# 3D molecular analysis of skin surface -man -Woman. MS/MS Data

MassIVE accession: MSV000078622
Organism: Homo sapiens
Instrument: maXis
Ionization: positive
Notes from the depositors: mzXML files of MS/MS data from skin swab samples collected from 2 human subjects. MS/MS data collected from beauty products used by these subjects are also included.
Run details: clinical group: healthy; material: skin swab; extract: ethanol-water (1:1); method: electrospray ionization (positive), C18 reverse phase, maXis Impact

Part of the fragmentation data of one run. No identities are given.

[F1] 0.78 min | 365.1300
142.9157: 15%, 155.9462: 14%, 205.1032: 15%, 223.0941: 15%, 234.9271: 16%
274.7196: 14%, 281.1867: 12%, 300.1459: 13%, 346.0754: 12%, 365.1343: 100%

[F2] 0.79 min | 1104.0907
132.1138: 47%, 181.0809: 35%, 183.0995: 100%, 820.6598: 34%, 838.4533: 41%
859.3292: 30%, 884.2573: 43%, 887.9484: 57%, 932.8167: 37%, 945.0140: 42%

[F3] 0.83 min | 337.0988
106.8908: 22%, 183.7774: 24%, 184.0959: 20%, 193.8075: 23%, 277.2095: 13%
310.9973: 40%, 311.1061: 11%, 335.1480: 26%, 335.2537: 21%, 337.1016: 100%

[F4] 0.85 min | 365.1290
158.9632: 66%, 168.8669: 100%, 175.0786: 79%, 188.8931: 79%, 192.1485: 74%
199.7964: 79%, 239.1283: 77%, 251.0962: 85%, 252.0875: 72%, 324.3490: 94%

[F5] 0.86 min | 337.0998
189.1015: 49%, 221.1246: 68%, 250.8471: 92%, 277.1994: 64%, 285.2128: 100%
299.1434: 63%, 321.2308: 49%, 330.3121: 51%

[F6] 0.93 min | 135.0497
106.9916: 64%, 115.0666: 69%, 116.1130: 68%, 117.0780: 66%, 120.0753: 66%
123.9400: 100%

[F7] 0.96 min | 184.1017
97.9688: 86%, 116.9682: 20%, 118.9461: 61%, 125.9915: 31%, 131.9698: 41%
141.9578: 99%, 158.9030: 11%, 159.9686: 100%, 165.0531: 41%, 167.0150: 43%

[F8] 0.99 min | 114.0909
77.9257: 38%, 95.0153: 50%, 114.0936: 100%

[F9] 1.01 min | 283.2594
136.0827: 78%, 182.2077: 63%, 218.8870: 54%, 241.1455: 38%, 247.1413: 54%
259.1774: 100%, 261.0874: 62%, 281.1436: 17%

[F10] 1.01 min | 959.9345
517.7729: 60%, 556.5145: 100%, 561.0169: 75%, 677.4676: 60%, 682.2264: 77%
725.6497: 75%, 750.9529: 71%, 848.8542: 73%, 922.0105: 54%, 957.9813: 83%

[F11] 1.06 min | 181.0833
97.9673: 40%, 135.9388: 31%, 136.0850: 29%, 139.9594: 35%, 141.9586: 100%
159.9636: 61%, 165.0863: 45%, 179.0646: 31%, 179.1019: 38%, 181.0854: 42%

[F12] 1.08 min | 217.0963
136.1710: 12%, 155.9365: 54%, 176.0391: 84%, 177.9478: 100%, 195.0676: 84%
208.9437: 74%, 215.0286: 77%

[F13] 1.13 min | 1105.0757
183.0986: 100%, 556.0209: 42%, 699.0310: 55%, 778.1652: 47%, 944.9650: 40%
949.0012: 46%, 1014.3456: 41%, 1021.9539: 46%, 1035.4104: 47%, 1087.9425: 42%

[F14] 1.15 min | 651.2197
113.8974: 36%, 131.0521: 44%, 297.9325: 42%, 337.1031: 100%, 366.1294: 47%
404.9031: 40%, 414.1062: 38%, 441.0475: 43%, 492.1421: 48%, 504.5605: 41%

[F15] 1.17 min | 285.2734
121.1004: 40%, 145.1276: 46%, 192.8665: 34%, 219.1667: 32%, 257.9803: 46%
265.2556: 32%, 266.1543: 36%, 267.0838: 36%, 285.2770: 100%

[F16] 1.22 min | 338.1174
114.0909: 84%, 146.0546: 77%, 229.7818: 91%, 266.0796: 93%, 281.1368: 66%
293.6780: 66%, 307.1308: 68%, 315.0220: 61%, 323.2364: 100%, 336.0923: 68%

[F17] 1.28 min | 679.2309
145.9222: 29%, 203.0588: 28%, 293.1356: 28%, 337.1026: 38%, 365.1368: 100%
366.1867: 32%, 394.3004: 30%, 486.5902: 29%, 599.0471: 34%, 635.3819: 36%

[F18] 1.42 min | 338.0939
158.9230: 96%, 164.9150: 81%, 181.0810: 85%, 243.0530: 89%, 253.1439: 83%
267.3082: 94%, 273.8724: 100%, 277.2192: 70%, 284.0912: 91%, 305.0240: 91%

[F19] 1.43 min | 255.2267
109.0976: 45%, 113.0960: 67%, 135.0583: 100%, 185.9883: 55%, 219.2124: 90%
220.1726: 57%

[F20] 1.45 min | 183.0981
97.9719: 89%, 98.0205: 16%, 112.9584: 50%, 113.9652: 23%, 125.0282: 32%
132.9639: 23%, 141.9613: 100%, 159.9695: 52%, 165.0914: 33%, 183.0980: 58%

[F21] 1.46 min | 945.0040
337.0964: 56%, 366.1451: 59%, 655.9297: 56%, 656.9241: 55%, 781.9066: 68%
809.0811: 61%, 814.7410: 64%, 836.1038: 55%, 854.4994: 58%, 944.9958: 100%

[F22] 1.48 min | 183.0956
97.9706: 82%, 140.9785: 29%, 141.9590: 100%, 142.9777: 19%, 148.9748: 22%
150.0578: 21%, 155.9439: 31%, 159.9710: 17%, 161.9686: 20%, 167.0150: 21%

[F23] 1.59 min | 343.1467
105.0344: 28%, 163.0770: 100%, 164.0861: 28%, 183.0989: 70%, 201.9967: 24%
244.1184: 22%, 288.9154: 24%, 310.2640: 27%, 317.8934: 22%, 321.8767: 22%

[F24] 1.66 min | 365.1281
97.9694: 75%, 106.0407: 57%, 109.1435: 100%, 205.1149: 59%, 243.0998: 68%
250.0850: 65%, 347.2024: 57%, 358.2102: 79%, 362.9344: 78%, 363.3099: 75%

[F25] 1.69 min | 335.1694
123.0398: 64%, 158.9004: 11%, 239.0819: 62%, 252.1346: 71%, 299.9251: 100%
315.1595: 64%, 331.2167: 55%, 335.1731: 20%

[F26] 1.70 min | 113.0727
96.0442: 25%, 103.3341: 100%, 113.0726: 81%

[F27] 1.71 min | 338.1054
154.9509: 70%, 166.9066: 70%, 285.2358: 81%, 285.7200: 88%, 296.0767: 96%
313.8457: 75%, 322.3298: 100%, 328.1735: 67%, 331.2055: 65%, 334.7975: 86%

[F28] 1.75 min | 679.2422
183.0951: 24%, 283.1524: 25%, 318.8591: 23%, 337.1130: 28%, 365.1386: 100%
366.1245: 25%, 420.4854: 25%, 433.9081: 25%, 614.6036: 25%, 631.1545: 26%

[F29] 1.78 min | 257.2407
103.0712: 58%, 111.0814: 91%, 167.9162: 87%, 219.1988: 81%, 221.1865: 68%
237.2327: 100%, 242.2249: 51%, 255.2253: 30%

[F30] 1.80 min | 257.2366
121.1068: 50%, 130.9427: 37%, 142.1030: 93%, 142.8704: 73%, 181.1611: 84%
196.1054: 73%, 221.1539: 66%, 237.1849: 100%, 237.2327: 82%, 247.9643: 68%

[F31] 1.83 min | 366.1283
127.0817: 82%, 155.0849: 100%, 264.8990: 65%, 283.8798: 70%, 306.9946: 63%
307.9369: 91%, 310.7654: 46%, 323.2278: 49%, 324.1667: 70%, 337.2022: 61%

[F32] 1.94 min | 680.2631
278.8953: 40%, 315.0927: 39%, 337.1229: 47%, 338.1021: 35%, 365.1448: 100%
524.4515: 36%, 530.2012: 32%, 591.5208: 42%, 606.0585: 35%, 617.1629: 35%

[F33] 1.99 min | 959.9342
306.1479: 83%, 325.6945: 69%, 716.3076: 67%, 787.6887: 83%, 803.8247: 85%
805.6993: 75%, 813.7302: 81%, 861.2327: 81%, 868.5141: 100%, 957.9869: 69%

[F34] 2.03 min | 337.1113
200.9656: 10%, 203.1696: 9%, 211.1820: 8%, 231.2383: 8%, 303.3093: 7%
337.1069: 100%

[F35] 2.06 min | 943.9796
371.0399: 23%, 407.0008: 24%, 656.7557: 28%, 680.0234: 24%, 749.3605: 30%
768.0658: 29%, 792.4998: 36%, 824.8903: 27%, 929.3065: 29%, 943.9857: 100%

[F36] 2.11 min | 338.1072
186.7761: 20%, 223.1326: 26%, 225.1108: 20%, 244.9929: 25%, 253.9678: 19%
268.1189: 28%, 277.1726: 23%, 285.1218: 29%, 335.9059: 17%, 338.1098: 100%

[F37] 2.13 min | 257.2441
121.0935: 88%, 125.0945: 82%, 135.1182: 100%, 139.0001: 86%, 139.1080: 94%
146.0158: 88%, 154.1665: 82%, 163.1482: 78%, 171.1320: 90%, 236.9322: 94%

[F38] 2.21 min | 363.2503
115.8537: 49%, 141.0542: 25%, 163.0735: 100%, 227.8371: 67%, 243.0873: 82%
267.9531: 38%, 297.0645: 58%, 324.2273: 89%, 341.2496: 58%, 343.0646: 87%

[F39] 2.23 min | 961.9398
365.1552: 19%, 714.2469: 17%, 771.6770: 27%, 775.8736: 18%, 790.5059: 20%
801.0613: 18%, 877.1984: 17%, 922.0031: 35%, 941.4987: 21%, 959.9504: 100%

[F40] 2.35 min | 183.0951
80.0766: 27%, 97.9708: 32%, 100.9334: 27%, 123.0507: 38%, 125.0547: 27%
130.9700: 31%, 131.0589: 39%, 141.9584: 100%, 154.0604: 42%, 159.9683: 23%

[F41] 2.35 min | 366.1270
105.0324: 100%, 202.1776: 55%, 236.8925: 73%, 251.0863: 98%, 275.1780: 75%
284.3391: 75%, 316.3618: 77%, 320.8809: 90%, 324.2266: 85%, 330.1814: 92%

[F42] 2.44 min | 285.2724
114.1014: 82%, 115.0666: 85%, 159.1439: 80%, 178.1654: 100%, 183.0925: 91%
227.1584: 89%, 243.0374: 89%, 243.2391: 78%, 267.1487: 80%, 283.1592: 83%

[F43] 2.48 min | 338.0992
133.0328: 64%, 151.0956: 77%, 202.9483: 72%, 208.0296: 54%, 235.0736: 70%
237.1103: 61%, 238.7559: 100%, 289.1387: 69%, 303.0840: 69%, 323.2529: 95%

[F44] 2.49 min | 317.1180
105.0366: 29%, 149.0596: 100%, 150.0637: 43%, 203.1014: 35%, 209.0787: 36%
220.9943: 32%, 245.9379: 28%, 277.2059: 34%, 297.2255: 33%, 314.8947: 36%

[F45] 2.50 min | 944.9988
328.8485: 42%, 365.1516: 63%, 483.0233: 55%, 526.9018: 51%, 723.5166: 42%
818.6426: 55%, 901.7673: 61%, 909.6139: 42%, 922.0821: 48%, 944.9905: 100%

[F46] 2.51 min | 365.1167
144.1557: 76%, 182.0733: 86%, 231.1051: 88%, 243.0995: 100%, 251.1213: 74%
253.0996: 68%, 262.7299: 60%, 318.1489: 64%, 340.0444: 66%, 357.7277: 58%

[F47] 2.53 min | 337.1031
135.0074: 9%, 139.0425: 8%, 151.0932: 10%, 158.0510: 9%, 176.8849: 8%
212.1752: 7%, 299.1295: 8%, 301.3125: 8%, 335.2242: 8%, 337.1068: 100%

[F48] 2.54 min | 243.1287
101.9489: 61%, 125.0971: 38%, 153.0912: 49%, 169.9912: 23%, 197.1270: 100%
207.1148: 45%, 219.0164: 24%, 226.1875: 37%, 227.1254: 44%, 241.1082: 29%

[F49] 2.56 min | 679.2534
337.1021: 54%, 365.1318: 100%, 370.0014: 38%, 408.0854: 38%, 449.6876: 43%
491.1140: 43%, 578.8145: 40%, 619.4290: 43%, 626.5129: 44%, 655.6030: 50%

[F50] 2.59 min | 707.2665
259.0521: 28%, 365.1371: 55%, 420.5059: 32%, 447.9209: 38%, 455.0935: 32%
477.2227: 30%, 573.5402: 40%, 583.6658: 31%, 588.8511: 39%, 678.6638: 100%

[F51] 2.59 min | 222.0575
91.9440: 23%, 97.9731: 92%, 128.1023: 77%, 207.1405: 96%, 213.0283: 62%
220.0691: 100%

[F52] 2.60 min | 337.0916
99.9491: 64%, 164.0062: 48%, 185.1612: 60%, 212.0041: 100%, 226.9634: 44%
277.0998: 50%, 277.1860: 56%, 297.0676: 56%, 301.7029: 44%, 335.2497: 50%

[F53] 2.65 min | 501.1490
110.0748: 91%, 142.1221: 77%, 223.0911: 98%, 241.1391: 85%, 303.0840: 75%
309.1606: 79%, 312.9024: 100%, 360.0844: 89%, 394.1781: 75%, 496.0003: 91%

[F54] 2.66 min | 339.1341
111.1067: 17%, 197.0516: 17%, 207.1120: 18%, 227.1303: 19%, 280.0598: 21%
323.1778: 23%, 323.2350: 24%, 337.1040: 100%, 337.1731: 16%, 337.2754: 16%

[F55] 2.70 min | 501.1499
80.0180: 29%, 229.1157: 43%, 241.0497: 30%, 241.1022: 26%, 286.1583: 25%
356.1036: 32%, 356.1337: 35%, 383.1176: 30%, 441.1277: 36%, 501.1566: 100%

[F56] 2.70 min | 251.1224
119.0525: 87%, 135.0515: 75%, 157.0220: 85%, 193.9766: 65%, 206.1480: 100%
213.1099: 73%, 223.2073: 77%, 232.0624: 85%, 234.9395: 83%, 249.1084: 65%

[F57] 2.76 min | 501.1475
110.9745: 9%, 136.0710: 9%, 215.0171: 11%, 281.1357: 9%, 316.0861: 10%
327.1184: 9%, 345.9125: 10%, 417.8777: 9%, 499.1982: 16%, 501.1544: 100%

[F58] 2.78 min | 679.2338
122.8522: 40%, 339.1531: 42%, 362.0623: 36%, 365.1336: 100%, 366.1415: 41%
505.0618: 48%, 517.1702: 38%, 541.6229: 52%, 598.8574: 36%, 675.7895: 45%

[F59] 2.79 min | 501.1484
214.0668: 100%, 241.1330: 69%, 307.1308: 72%, 325.6802: 81%, 359.8126: 69%
369.0262: 85%, 385.2358: 67%, 433.1503: 67%, 443.1028: 76%, 499.1571: 94%

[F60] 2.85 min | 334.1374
138.0664: 91%, 147.9731: 85%, 167.0715: 94%, 188.0623: 100%, 188.0854: 100%
189.0791: 78%, 200.8471: 80%, 225.0038: 76%, 282.2223: 76%, 312.0123: 80%

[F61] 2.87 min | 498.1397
151.0394: 81%, 221.0772: 96%, 271.1028: 83%, 317.0741: 81%, 317.1151: 93%
370.0323: 85%, 399.4711: 87%, 471.1195: 100%, 483.1219: 94%, 494.9725: 81%

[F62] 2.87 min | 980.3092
183.0629: 29%, 389.1010: 35%, 460.0452: 26%, 498.6724: 30%, 501.1572: 100%
502.1615: 38%, 503.1531: 25%, 785.6676: 26%, 825.1647: 28%, 858.8917: 32%

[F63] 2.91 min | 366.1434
165.0146: 24%, 165.0811: 24%, 170.0482: 27%, 183.0413: 28%, 197.1186: 27%
258.1431: 25%, 302.8483: 45%, 308.0172: 38%, 308.1045: 29%, 366.1401: 100%

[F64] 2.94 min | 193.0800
99.9849: 88%, 125.0903: 44%, 126.9492: 56%, 131.0520: 100%, 134.0331: 75%
149.9624: 53%, 159.0809: 61%, 167.0791: 70%, 173.1559: 30%, 184.0848: 91%

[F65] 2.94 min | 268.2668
149.1008: 64%, 164.8458: 56%, 215.1424: 53%, 229.0761: 52%, 231.1351: 53%
235.0642: 53%, 248.7893: 72%, 249.1132: 100%, 250.1195: 52%, 266.1474: 78%

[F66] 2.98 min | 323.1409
128.8964: 80%, 159.1337: 57%, 205.1002: 94%, 232.0771: 59%, 237.1070: 72%
241.1326: 100%, 263.0459: 61%, 279.0445: 98%, 301.1014: 76%, 321.2339: 78%

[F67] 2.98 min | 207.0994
75.9615: 71%, 104.0962: 100%, 110.0267: 91%, 114.0631: 84%, 123.1214: 76%
149.0984: 78%, 159.9708: 60%, 205.1116: 81%, 205.1344: 79%, 207.0965: 71%

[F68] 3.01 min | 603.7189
107.0491: 89%, 207.1433: 82%, 337.1216: 98%, 341.1461: 80%, 365.1285: 79%
365.1780: 79%, 408.4513: 80%, 409.2119: 100%, 423.1956: 80%, 440.1409: 89%

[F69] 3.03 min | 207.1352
147.1146: 73%, 149.0595: 78%, 160.9642: 58%, 183.0600: 87%, 203.9871: 24%
205.0574: 100%, 207.1375: 67%

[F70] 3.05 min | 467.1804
153.1301: 19%, 197.1236: 20%, 281.1391: 26%, 299.1527: 20%, 311.1014: 19%
391.1164: 19%, 409.9199: 19%, 433.1736: 23%, 446.1271: 21%, 467.1808: 100%

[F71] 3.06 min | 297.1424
116.0740: 98%, 135.0810: 89%, 175.0491: 100%, 221.2245: 96%, 232.0070: 94%
240.9962: 96%, 263.1357: 96%, 277.1388: 94%, 280.1222: 100%, 295.1444: 96%

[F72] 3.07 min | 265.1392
91.0567: 45%, 134.1228: 35%, 144.0574: 49%, 173.1296: 33%, 199.0623: 41%
204.0552: 50%, 219.0984: 35%, 223.0907: 37%, 249.1111: 52%, 265.1413: 100%

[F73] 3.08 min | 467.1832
167.0069: 15%, 255.0215: 15%, 261.1123: 13%, 283.1561: 15%, 305.0964: 18%
331.1763: 14%, 343.1152: 14%, 353.2576: 16%, 387.1004: 13%, 467.1859: 100%

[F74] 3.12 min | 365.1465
110.9725: 70%, 226.1157: 100%, 307.1342: 80%, 317.9963: 85%, 336.1323: 80%
345.1689: 93%, 351.0696: 78%, 357.2686: 85%, 363.1070: 80%, 363.2108: 76%

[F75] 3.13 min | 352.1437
106.9957: 57%, 175.9593: 57%, 184.0661: 84%, 204.0556: 87%, 251.0330: 54%
267.1227: 60%, 310.0940: 100%, 311.1445: 60%, 324.1768: 70%, 334.1829: 64%

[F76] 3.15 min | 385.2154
93.9667: 41%, 97.9871: 39%, 137.0690: 45%, 267.1100: 40%, 340.0852: 36%
342.1585: 43%, 345.1656: 41%, 350.0676: 50%, 383.2055: 100%, 385.2151: 43%

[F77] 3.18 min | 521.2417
146.1315: 58%, 181.0488: 61%, 279.1306: 66%, 281.1367: 61%, 336.2892: 58%
396.6754: 61%, 492.4649: 100%, 510.9923: 76%, 518.5965: 62%, 519.1473: 86%

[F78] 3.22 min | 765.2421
161.0956: 34%, 179.0004: 31%, 225.0842: 31%, 467.2318: 31%, 478.2319: 36%
549.0591: 37%, 602.3006: 34%, 652.2031: 31%, 756.3063: 32%, 765.2480: 100%

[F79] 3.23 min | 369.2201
175.0811: 23%, 253.1564: 30%, 258.0759: 24%, 263.1331: 29%, 271.1091: 38%
279.0845: 24%, 305.0933: 22%, 333.2191: 27%, 367.1561: 59%, 367.2102: 100%

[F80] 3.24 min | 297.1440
105.0365: 47%, 132.0594: 45%, 211.0731: 96%, 225.0883: 60%, 237.0899: 69%
239.2342: 68%, 257.2498: 42%, 258.0878: 48%, 279.1343: 100%, 295.1575: 60%

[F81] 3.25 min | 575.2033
142.0508: 46%, 254.1643: 40%, 266.1117: 38%, 273.9182: 43%, 305.1384: 38%
337.1015: 38%, 339.1418: 48%, 452.1344: 40%, 475.7019: 50%, 575.2032: 100%

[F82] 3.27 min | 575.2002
135.0813: 71%, 167.0678: 100%, 203.9957: 66%, 235.0703: 69%, 311.0845: 78%
365.1285: 88%, 403.1389: 71%, 417.1467: 78%, 537.2263: 68%, 573.1968: 66%

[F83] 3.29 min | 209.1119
80.8873: 17%, 123.0464: 21%, 125.0637: 19%, 149.0654: 15%, 150.0673: 14%
163.0771: 21%, 175.9198: 19%, 183.0790: 17%, 207.1029: 19%, 209.1132: 100%

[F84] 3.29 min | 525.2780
137.0564: 22%, 219.1023: 53%, 241.8658: 25%, 281.1331: 24%, 293.1049: 26%
327.1599: 36%, 368.6856: 23%, 493.7507: 26%, 523.7720: 27%, 525.2843: 100%

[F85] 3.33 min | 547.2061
224.0284: 25%, 227.0983: 32%, 324.1408: 36%, 353.1571: 26%, 365.1363: 25%
397.2225: 26%, 503.2069: 28%, 520.0890: 27%, 545.2809: 26%, 547.2142: 100%

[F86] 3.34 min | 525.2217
122.0395: 48%, 219.1046: 32%, 267.1554: 34%, 313.0712: 35%, 321.1306: 34%
327.1653: 100%, 328.1630: 33%, 356.7006: 37%, 361.1576: 33%, 409.1718: 37%

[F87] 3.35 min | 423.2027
167.0694: 84%, 227.0293: 64%, 228.1008: 64%, 235.1070: 63%, 265.1057: 67%
266.1119: 100%, 267.1486: 71%, 269.1465: 67%, 271.1452: 100%, 326.1434: 83%

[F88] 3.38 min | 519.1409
157.0665: 22%, 160.9894: 22%, 212.1007: 22%, 223.0165: 24%, 233.0362: 23%
275.8420: 23%, 297.1154: 21%, 412.6896: 22%, 448.1270: 24%, 519.1454: 100%

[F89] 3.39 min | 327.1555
103.0530: 54%, 127.0591: 60%, 139.0424: 57%, 147.0832: 63%, 188.1604: 62%
188.9776: 61%, 190.0599: 73%, 219.0897: 66%, 239.0694: 59%, 325.1594: 100%

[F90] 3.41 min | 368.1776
87.9873: 37%, 148.0504: 37%, 166.0772: 38%, 174.0003: 42%, 235.1100: 38%
236.1467: 54%, 250.0372: 38%, 292.0086: 37%, 299.0810: 39%, 366.1403: 100%

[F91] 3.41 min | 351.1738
167.0739: 31%, 210.0495: 27%, 219.0986: 26%, 230.1950: 33%, 279.1044: 26%
289.1313: 26%, 300.0938: 33%, 310.0845: 31%, 333.7715: 34%, 351.1785: 100%

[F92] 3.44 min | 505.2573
135.1150: 44%, 207.0775: 34%, 209.1506: 35%, 211.1695: 99%, 212.1722: 56%
263.1300: 37%, 267.1592: 100%, 305.1525: 37%, 343.0900: 35%, 355.9492: 32%

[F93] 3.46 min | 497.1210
97.0612: 22%, 114.0312: 18%, 163.0771: 27%, 181.0499: 100%, 199.0705: 21%
250.1538: 19%, 306.1755: 17%, 325.0952: 18%, 343.0987: 25%, 495.2350: 20%

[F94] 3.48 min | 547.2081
267.1573: 23%, 305.1488: 22%, 307.1477: 35%, 393.2732: 18%, 398.1152: 18%
428.6503: 22%, 509.4990: 23%, 529.9894: 18%, 545.2713: 24%, 547.2162: 100%

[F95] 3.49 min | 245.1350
143.0822: 67%, 167.1202: 86%, 171.1035: 78%, 172.0968: 67%, 172.1255: 86%
184.1009: 84%, 191.1425: 80%, 209.1504: 100%, 214.0839: 84%, 227.1296: 92%

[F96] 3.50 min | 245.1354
105.0731: 52%, 111.0813: 60%, 111.0981: 54%, 121.0913: 41%, 152.0363: 53%
158.9955: 60%, 171.1006: 93%, 189.1143: 83%, 227.1281: 100%, 238.9708: 44%

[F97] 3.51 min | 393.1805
109.1037: 76%, 151.0244: 78%, 167.0738: 100%, 187.1161: 80%, 187.1460: 94%
208.0981: 98%, 217.0059: 91%, 275.1283: 87%, 281.1128: 94%, 391.2469: 85%

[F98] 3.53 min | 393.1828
143.0703: 39%, 145.0674: 38%, 167.1099: 38%, 197.1073: 38%, 250.1726: 40%
272.1588: 48%, 322.3872: 45%, 338.2224: 39%, 375.2456: 38%, 393.1869: 100%

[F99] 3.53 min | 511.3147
193.1981: 26%, 266.2091: 25%, 267.1589: 100%, 268.1530: 27%, 269.1652: 27%
322.0799: 27%, 376.1560: 25%, 504.1894: 24%, 509.2093: 26%, 511.3084: 26%

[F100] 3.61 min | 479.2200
107.0516: 94%, 133.0596: 44%, 157.0664: 68%, 227.0592: 44%, 281.1570: 100%
282.1525: 48%, 285.1351: 46%, 291.1333: 72%, 291.1530: 43%, 479.2192: 43%
